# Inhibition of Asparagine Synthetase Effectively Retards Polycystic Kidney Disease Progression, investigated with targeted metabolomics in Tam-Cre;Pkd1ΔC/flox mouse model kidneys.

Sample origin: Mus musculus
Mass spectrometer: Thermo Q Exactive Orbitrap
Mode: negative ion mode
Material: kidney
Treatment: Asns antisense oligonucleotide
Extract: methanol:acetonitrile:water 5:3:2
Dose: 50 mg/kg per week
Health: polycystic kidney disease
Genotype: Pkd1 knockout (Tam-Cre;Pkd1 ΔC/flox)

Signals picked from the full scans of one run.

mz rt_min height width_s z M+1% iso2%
89.024 3.79 6.5e5 2 - - -
162.931 3.79 1.6e5 1 - - -
119.035 3.79 1.5e5 12 - - -
157.087 3.79 1.4e5 5 - - -
173.118 3.79 7.7e4 4 - - -
215.129 3.79 7.1e4 1 - - -
171.103 3.80 3.2e5 2 - - -
185.118 3.80 1.4e5 2 - - -
243.160 3.80 8.8e4 2 - - -
187.134 3.80 5.6e4 1 - - -
343.213 3.80 5.5e4 1 - - -
96.960 3.80 5.0e5 2 - - -
80.917 3.80 4.8e5 25 - - -
418.810 3.80 2.3e5 1 - - -
280.866 3.80 2.1e5 1 - - -
242.176 3.80 1.9e5 2 - - -
240.908 3.80 1.6e5 2 - - -
201.893 3.80 1.4e5 2 - - -
180.941 3.80 1.4e5 2 - - -
318.885 3.80 9.7e4 1 - - -
292.899 3.80 7.6e4 2 - - -
278.870 3.81 6.1e5 2 - - -
478.294 3.81 5.8e5 2 1 25 -
277.874 3.81 4.1e5 2 - - -
356.848 3.81 3.2e5 2 1 30 60
416.814 3.81 2.2e5 1 - - -
213.150 3.81 2.0e5 1 - - -
238.912 3.81 1.7e5 2 - - -
176.949 3.81 1.4e5 2 - - -
178.945 3.81 1.3e5 2 - - -
96.976 3.81 1.3e5 3 - - -
236.916 3.81 1.2e5 2 1 27 -
592.326 3.81 1.2e5 1 - - -
279.870 3.81 1.1e5 2 - - -
436.821 3.81 8.8e4 1 - - -
285.207 3.81 8.1e4 1 - - -
133.014 3.81 7.9e4 6 - - -
290.903 3.81 7.5e4 2 - - -
630.341 3.81 7.2e4 1 - - -
115.076 3.81 6.7e4 48 - - -
311.169 3.81 6.2e4 2 - - -
199.134 3.81 6.0e4 2 - - -
256.922 3.81 6.0e4 1 - - -
144.977 3.81 5.9e4 2 - - -
301.907 3.81 5.7e4 1 - - -
239.912 3.81 5.6e4 2 - - -
98.972 3.81 5.1e5 2 - - -
88.988 3.81 2.4e5 5 - - -
354.852 3.81 2.2e5 2 1 30 -
156.997 3.81 9.1e4 2 - - -
158.993 3.81 7.0e4 2 - - -
313.239 3.81 5.4e4 1 - - -
135.895 3.82 5.7e5 8 - - -
199.897 3.82 3.1e5 2 - - -
132.900 3.82 2.6e5 7 - - -
191.020 3.82 1.9e5 5 - - -
160.893 3.82 1.8e5 8 - - -
274.879 3.82 1.6e5 5 - - -
295.130 3.82 9.7e4 4 - - -
143.108 3.82 8.9e4 6 - - -
676.420 3.82 8.5e4 2 1 38 -
352.856 3.82 8.2e4 2 - - -
325.184 3.82 5.6e4 2 - - -
162.893 3.82 2.3e5 41 - - -
482.349 3.82 1.3e5 3 1 36 -
197.901 3.82 1.2e5 2 - - -
164.896 3.82 1.0e5 36 - - -
161.894 3.82 9.3e4 35 - - -
157.123 3.83 3.8e5 2 - - -
594.342 3.83 2.9e5 1 1 27 -
279.233 3.83 2.0e5 2 - - -
156.895 3.83 1.5e5 13 - - -
239.871 3.83 6.9e4 18 - - -
299.044 3.83 5.3e4 11 - - -
159.894 3.83 1.5e5 12 - - -
234.872 3.83 1.1e5 18 - - -
171.139 3.83 2.9e5 2 1 10 -
564.331 3.83 2.0e5 2 1 29 -
588.331 3.83 2.0e5 2 1 34 -
240.871 3.83 1.8e5 18 - - -
580.326 3.83 1.4e5 3 1 30 -
552.331 3.83 1.2e5 2 1 38 -
237.871 3.83 1.2e5 18 - - -
604.326 3.83 1.0e5 2 1 39 -
158.893 3.83 9.3e4 35 - - -
236.870 3.83 7.0e4 18 - - -
255.197 3.83 5.5e4 3 - - -
608.357 3.84 2.7e5 1 - - -
242.873 3.84 6.9e4 19 - - -
632.357 3.84 5.5e4 1 - - -
254.900 3.84 5.3e4 5 - - -
172.958 3.84 1.6e5 18 - - -
271.228 3.84 7.9e4 3 - - -
118.927 3.85 2.1e5 4 - - -
634.373 3.85 2.0e5 1 1 31 -
106.041 3.85 1.2e5 1 - - -
378.241 3.85 1.0e5 2 - - -
269.212 3.85 7.5e4 4 - - -
818.556 3.85 7.1e4 4 1 38 -
369.301 3.85 5.6e4 4 - - -
